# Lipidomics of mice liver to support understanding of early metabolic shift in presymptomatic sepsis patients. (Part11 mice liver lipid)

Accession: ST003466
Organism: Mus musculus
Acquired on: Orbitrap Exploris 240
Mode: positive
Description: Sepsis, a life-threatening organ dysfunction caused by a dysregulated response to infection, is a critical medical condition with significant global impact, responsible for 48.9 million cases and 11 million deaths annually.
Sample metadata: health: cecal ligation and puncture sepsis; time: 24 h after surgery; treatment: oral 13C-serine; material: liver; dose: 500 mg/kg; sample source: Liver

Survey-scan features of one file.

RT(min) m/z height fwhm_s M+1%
10.31 804.284 1.1e6 9 52
10.35 761.239 6.0e5 12 77
10.35 1132.201 5.4e5 6 -
10.36 954.279 9.8e5 8 -
10.36 631.458 4.2e5 9 -
10.36 214.918 3.0e5 8 -
10.37 802.284 1.8e6 7 66
10.37 1133.201 7.7e5 7 60
10.37 893.283 5.1e5 5 -
10.38 855.149 2.4e6 8 75
10.38 983.314 1.0e6 8 84
10.38 955.282 9.5e5 7 70
10.38 839.172 8.1e5 10 83
10.38 875.492 6.1e5 7 -
10.38 850.247 4.0e5 12 -
10.38 942.477 4.0e5 4 -
10.39 613.481 4.0e6 16 44
10.39 705.486 2.0e6 8 -
10.39 890.282 1.7e6 7 69
10.39 928.249 1.7e6 10 -
10.39 1160.232 1.0e6 9 97
10.39 360.363 7.0e5 52 -
10.39 816.299 4.3e5 5 -
10.39 526.432 3.9e5 5 -
10.40 1104.170 1.9e6 9 102
10.40 250.068 3.5e5 3 -
10.41 927.251 1.5e6 13 -
10.42 630.458 1.8e6 7 -
10.42 718.575 1.4e6 10 65
10.42 610.532 9.3e5 10 -
10.42 713.591 7.3e5 3 -
10.43 689.512 2.1e6 10 66
10.43 356.070 8.3e5 12 -
10.43 300.145 7.4e5 6 -
10.43 891.211 5.3e5 7 -
10.44 998.426 4.1e6 12 -
10.44 966.249 2.3e6 7 68
10.44 745.622 1.2e6 8 68
10.44 929.248 9.5e5 9 -
10.44 227.022 7.8e5 8 -
10.44 1050.300 6.6e5 7 -
10.44 637.560 5.7e5 7 -
10.45 806.506 3.5e6 11 -
10.45 1172.305 1.2e6 5 -
10.45 782.568 1.1e6 14 -
10.45 746.560 1.0e6 12 -
10.45 1171.301 1.0e6 11 -
10.45 783.573 9.1e5 8 -
10.47 1019.217 3.7e6 14 92
10.47 774.601 3.2e6 10 -
10.47 627.534 1.6e6 9 44
10.47 225.043 1.1e6 10 -
10.47 770.513 9.2e5 7 -
10.47 1183.293 9.1e5 11 -
10.47 249.819 7.9e5 10 -
10.47 341.018 6.5e5 10 -
10.48 1024.305 3.8e6 3 102
10.48 860.236 3.7e6 8 77
10.48 999.399 3.3e6 12 92
10.48 355.070 3.1e6 9 -
10.48 268.978 2.3e6 9 -
10.48 285.010 2.2e6 8 -
10.48 852.507 1.9e6 12 51
10.48 1013.306 1.9e6 9 86
10.48 999.464 1.7e6 11 92
10.48 850.623 1.6e6 9 -
10.48 822.191 9.8e5 7 -
10.48 835.273 9.7e5 5 -
10.48 357.067 9.4e5 7 -
10.48 250.076 8.6e5 12 -
10.49 963.251 3.9e6 9 93
10.49 203.086 3.8e6 9 -
10.49 359.029 3.7e6 10 39
10.49 299.062 2.7e6 10 27
10.49 787.528 1.6e6 11 113
10.49 249.576 1.2e6 9 -
10.49 1171.800 1.1e6 12 -
10.49 249.826 9.1e5 12 -
10.49 1024.217 7.6e5 12 -
10.49 1100.274 6.6e5 5 -
10.50 841.644 3.0e6 10 51
10.50 999.115 2.0e6 11 97
10.50 748.586 1.4e6 8 -
10.50 1012.304 1.3e6 10 -
10.50 371.101 1.2e6 10 -
10.50 1343.930 9.4e5 7 -
10.50 250.068 8.4e5 6 -
10.51 750.559 2.4e6 10 56
10.51 745.557 2.3e6 11 -
10.51 765.576 1.9e6 10 46
10.51 308.026 1.4e6 9 -
10.51 1002.422 1.3e6 5 -
10.51 227.450 9.9e5 11 -
10.51 250.325 6.5e5 10 -
10.51 248.059 5.8e5 4 -
10.52 1059.350 3.7e6 13 47
10.52 807.509 2.0e6 11 -
10.52 775.604 1.6e6 11 -
10.52 1399.993 1.5e6 5 -
10.52 429.089 9.7e5 11 -
10.53 1021.216 3.5e6 15 70
10.53 1044.335 2.6e6 12 57
10.53 813.521 7.4e5 18 -
10.53 694.497 6.3e5 9 -
10.54 764.574 3.0e6 10 -
10.54 874.488 1.3e6 14 -
10.54 658.540 9.9e5 7 -
10.54 1342.928 8.5e5 7 -
10.55 1398.991 1.0e6 6 -
10.55 1049.200 7.2e5 9 -
10.56 629.454 3.3e6 18 -
10.56 796.622 1.1e6 10 -
10.56 820.622 8.7e5 15 -
10.56 760.237 3.4e5 5 -
10.57 1039.315 1.6e6 18 -
10.57 812.518 1.3e6 18 -
10.57 636.556 9.7e5 15 -
10.57 703.413 7.5e5 6 -
10.57 663.491 6.0e5 5 -
10.58 701.410 2.9e6 9 -
10.58 816.551 5.8e5 9 -
10.58 848.509 4.3e5 3 -
10.58 855.149 4.1e5 5 -
10.60 1100.265 7.9e5 7 93
10.60 1073.233 5.9e5 5 -
10.62 702.413 1.5e6 8 -
10.62 924.270 5.6e5 73 -
10.62 664.495 4.1e5 3 -
10.62 236.168 3.6e5 6 -
10.62 856.149 3.5e5 4 -
10.63 1072.233 4.3e5 8 -
10.64 817.554 3.9e5 6 -
10.64 821.626 3.8e5 13 -
10.65 540.451 3.8e5 9 -
10.65 1196.218 3.1e5 12 -
10.66 540.535 6.0e5 11 -
10.66 950.200 3.2e5 9 84
10.67 1014.261 1.1e6 11 65
10.67 1043.299 4.6e5 9 -
10.67 288.922 3.7e5 14 -
10.69 949.198 3.0e5 8 -
10.71 1012.262 1.3e6 11 83
10.73 1042.303 6.0e5 9 -
10.74 790.611 4.4e5 22 55
10.74 1000.236 3.3e5 3 -
10.74 350.892 2.8e5 14 -
10.80 825.619 6.2e5 16 32
10.84 862.252 1.5e6 10 -
10.84 824.615 1.0e6 18 -
10.84 864.249 9.3e5 11 60
10.84 701.465 5.9e5 10 47
10.84 1041.332 4.5e5 6 75
10.85 660.556 1.0e6 8 -
10.85 823.640 4.2e5 11 -
10.85 638.553 3.4e5 10 -
10.86 910.217 4.5e5 13 -
10.86 862.631 3.6e5 13 -
10.87 863.253 1.1e6 11 -
10.87 912.217 4.3e5 10 66
10.87 877.266 3.7e5 10 80
10.87 855.150 3.0e5 11 -
10.88 617.514 2.8e6 9 49
10.88 690.603 1.7e6 11 54
10.88 337.274 8.1e5 9 -
10.88 648.556 7.3e5 11 49
10.88 822.636 6.7e5 12 -
10.88 706.579 4.6e5 10 36
10.88 639.565 3.1e5 9 -
10.88 643.509 2.8e5 9 -
10.89 599.502 9.7e5 9 -
10.89 850.489 6.1e5 13 53
10.89 817.193 4.4e5 11 82
10.89 789.523 4.0e5 11 -
10.89 338.277 3.1e5 7 -
10.89 1160.232 2.8e5 14 -
10.90 661.554 8.4e5 11 -
10.90 911.218 4.7e5 9 -
10.90 876.265 4.5e5 11 -
10.90 699.478 4.1e5 9 36
10.90 678.549 3.7e5 9 45
10.90 1108.168 3.1e5 11 45
10.90 203.081 3.0e5 9 -
10.92 766.536 3.6e6 12 49
10.92 834.599 1.9e6 10 54
10.92 1488.101 1.0e6 9 108
10.92 828.506 7.9e5 13 -
10.92 1104.172 7.0e5 12 105
10.92 817.643 6.4e5 9 61
10.92 683.503 6.0e5 9 39
10.92 858.597 3.9e5 9 -
10.92 783.509 3.4e5 11 -
10.92 619.520 3.3e5 10 -
10.92 236.168 3.3e5 14 -
10.92 918.474 3.2e5 13 -
10.92 1162.230 3.1e5 9 62
10.93 794.607 1.1e6 10 58
10.93 600.507 5.0e5 9 -
10.94 1049.204 8.3e5 28 -
10.94 371.240 7.4e5 14 22
10.94 675.567 3.5e5 12 -
10.95 788.518 6.9e5 16 -
10.95 782.505 6.8e5 12 -
10.95 1107.168 4.8e5 13 -
10.95 912.457 2.9e5 11 -
10.95 850.571 2.9e5 9 -
10.96 752.559 1.1e6 12 56
10.96 829.509 4.2e5 12 -
10.97 300.145 5.2e5 153 -
10.98 770.569 2.3e6 14 44
10.98 878.245 4.6e5 10 80
10.99 734.572 3.7e5 11 54
10.99 739.525 3.5e5 9 69
10.99 689.511 2.9e5 9 51
11.00 776.559 1.5e6 12 50
11.02 755.502 3.2e5 8 53
11.09 670.188 1.6e6 11 65
11.09 774.253 1.3e6 11 75
11.09 972.203 3.6e5 11 -
11.10 746.606 2.9e6 20 49
11.11 1072.234 1.3e6 25 102
11.11 968.205 1.2e6 11 96
11.11 996.237 2.9e5 9 83
11.14 1050.205 3.4e5 29 29
11.15 1100.266 1.3e6 25 102
11.15 1086.249 4.2e5 26 102
11.19 801.620 1.1e6 18 28
11.20 806.569 8.8e5 13 52
11.23 824.616 2.9e6 14 53
11.24 800.617 2.0e6 18 -
11.25 540.452 2.8e5 15 38
11.27 1148.307 3.5e5 12 109
11.30 1222.324 3.0e5 15 122
11.36 711.575 3.0e5 11 -
11.37 715.527 3.4e5 11 63
11.38 855.149 1.8e6 10 80
11.38 876.267 5.4e5 12 -
11.38 878.267 4.2e5 10 47
11.39 862.251 3.1e6 11 81
11.39 817.193 8.2e5 11 -
11.39 818.194 7.1e5 10 80
11.41 712.289 2.7e6 11 69
11.41 710.572 5.6e5 11 -
11.42 684.557 8.3e5 11 -
11.42 877.268 4.9e5 11 -
11.48 772.621 4.3e5 18 47
11.50 1058.256 5.8e5 12 87
11.52 639.496 4.8e5 12 41
11.53 796.622 7.9e5 14 49
11.54 634.541 7.3e5 14 44
11.55 658.541 3.6e6 12 49
11.55 984.237 1.5e6 13 98
11.55 655.470 3.2e5 13 -
11.56 663.496 2.8e6 12 49
11.56 679.470 2.1e6 12 55
11.56 686.572 1.2e6 12 52
11.58 700.588 4.8e5 10 59
11.60 782.569 1.1e6 16 52
11.64 774.253 1.2e6 20 69
11.68 1101.266 8.7e5 19 99
11.68 1104.266 3.4e5 18 52
11.69 660.556 3.1e6 11 47
11.69 665.512 2.0e6 11 45
11.69 681.486 1.5e6 11 44
11.70 688.588 8.5e5 11 46
11.70 702.603 3.8e5 11 59
11.71 1049.205 5.4e5 17 43
11.72 794.569 1.3e6 12 53
11.72 1100.266 9.3e5 19 -
11.72 1086.248 2.9e5 19 101
11.73 1103.265 5.8e5 18 -
11.73 1076.226 2.9e5 15 42
11.74 1072.234 9.2e5 17 96
11.75 1088.249 3.1e5 16 -
11.77 1044.204 3.7e6 17 100
11.77 770.569 1.8e6 12 48
11.79 726.603 7.3e5 14 50
11.80 712.588 2.0e6 13 50
11.80 1075.232 5.4e5 18 -
11.80 691.519 5.1e5 15 23
11.82 960.361 4.0e5 10 82
11.83 689.512 3.8e6 15 49
11.83 705.486 3.0e6 15 51
11.88 1135.256 4.8e5 13 97
11.90 1134.255 3.9e5 13 -
11.92 838.632 1.8e6 14 57
11.92 752.559 1.7e6 13 47
11.92 1163.288 3.2e5 10 97
12.00 788.269 7.5e5 11 81
12.01 761.644 4.1e5 13 31
12.02 862.632 6.7e5 14 59
12.04 759.637 1.6e6 15 55
12.04 785.653 1.4e6 14 57
12.05 772.621 4.7e5 17 -
12.07 782.569 1.7e6 13 52
12.07 1041.298 8.1e5 13 -
12.07 1040.298 7.6e5 14 -
12.08 1005.166 1.0e6 11 95
12.08 1026.280 8.0e5 12 90
12.08 990.191 4.3e5 11 -
12.08 989.187 3.7e5 12 -
12.09 991.186 4.8e5 11 65
12.09 1011.251 2.9e5 11 -
12.10 1012.268 3.4e6 11 96
12.10 1042.297 7.1e5 13 59
12.10 936.270 3.1e5 10 80
12.13 1009.165 4.2e5 14 62
12.14 908.239 2.3e6 12 87
12.14 762.601 2.1e6 15 46
12.17 1072.233 8.0e5 13 99
12.17 1103.265 6.9e5 13 62
12.19 1044.204 3.6e6 13 102
12.20 1100.266 1.0e6 14 108
12.21 288.922 4.2e5 128 -
12.24 740.265 6.4e5 11 69
12.26 610.221 1.2e6 12 57
12.26 1134.254 9.4e5 13 111
12.27 1190.316 4.0e5 12 106
12.27 1162.284 3.7e5 12 93
12.30 1193.315 2.8e5 13 71
12.36 834.259 4.6e5 16 -
12.37 835.259 4.1e5 15 68
12.43 1011.326 3.4e5 9 80
12.43 589.480 3.1e5 11 45
12.47 938.284 8.7e5 12 -
12.47 1010.326 3.4e5 11 -
12.48 811.669 2.7e6 14 -
12.48 669.264 1.1e6 10 68
12.48 655.470 9.0e5 12 -
12.48 939.285 8.4e5 10 76
12.50 662.571 4.9e5 10 42
12.50 937.342 4.3e5 9 -
12.51 934.343 1.1e6 12 79
12.51 919.310 6.2e5 12 -
12.51 355.070 5.0e5 10 -
12.51 916.228 2.9e5 10 44
12.52 668.263 1.7e6 11 -
12.52 815.213 7.4e5 11 -
12.52 816.215 6.7e5 10 -
12.52 933.324 6.5e5 12 -
12.53 948.361 2.9e6 11 85
12.53 812.672 1.9e6 12 44
12.53 634.541 1.5e6 11 50
12.53 758.569 1.2e6 12 48
12.53 1100.265 7.6e5 11 102
12.53 811.602 6.7e5 15 33
12.53 1073.236 6.4e5 14 96
12.53 893.206 5.1e5 11 69
12.53 656.473 4.7e5 11 41
12.53 872.569 3.7e5 16 49
12.53 359.029 3.6e5 10 -
12.53 953.360 3.1e5 11 41
12.54 202.078 2.2e6 12 11
12.54 639.496 1.4e6 12 46
12.54 203.086 5.6e5 10 -
12.54 900.293 3.1e5 11 -
12.56 817.214 6.4e5 10 -
12.56 299.062 4.3e5 12 -
12.56 282.905 4.3e5 127 -
12.56 1075.233 3.6e5 12 59
12.57 810.598 1.3e6 16 -
12.57 936.344 7.5e5 12 -
12.58 913.233 1.1e6 14 -
12.58 785.653 7.7e5 14 48
12.58 1072.234 6.9e5 14 -
12.58 915.228 4.3e5 12 -
12.62 967.300 6.5e5 12 52
12.62 914.231 5.9e5 14 -
12.63 707.501 7.5e5 11 -
12.63 692.531 5.1e5 11 30
12.63 350.892 3.6e5 125 -
12.65 912.236 1.9e6 12 -
12.65 686.572 1.3e6 12 50
12.65 964.301 1.3e6 12 91
12.65 714.604 4.2e5 11 46
12.67 691.528 9.2e5 12 -
12.71 991.185 7.7e5 12 -
12.72 665.511 1.5e6 15 50
12.72 688.586 6.0e5 18 51
12.72 1011.252 5.0e5 12 -
12.72 1010.252 4.7e5 12 -
12.74 681.485 1.1e6 17 45
12.74 1017.265 6.4e5 12 -
12.75 1026.282 1.5e6 12 88
12.75 1007.165 1.2e6 12 -
12.75 990.191 6.4e5 11 -
12.75 989.186 5.2e5 10 -
12.75 214.918 3.3e5 130 -
12.76 989.241 1.6e6 15 -
12.76 818.279 7.8e5 12 76
12.76 992.187 4.8e5 12 63
12.76 1009.164 4.3e5 11 52
12.77 1040.299 4.0e6 12 98
12.78 660.556 2.1e6 15 46
12.78 796.585 1.1e6 12 54
12.78 741.195 8.4e5 11 71
12.78 718.295 3.2e5 10 42
12.88 588.533 3.2e5 13 -
12.89 566.551 5.8e5 13 -
12.92 567.554 2.9e5 13 -
12.93 548.540 3.3e5 13 48
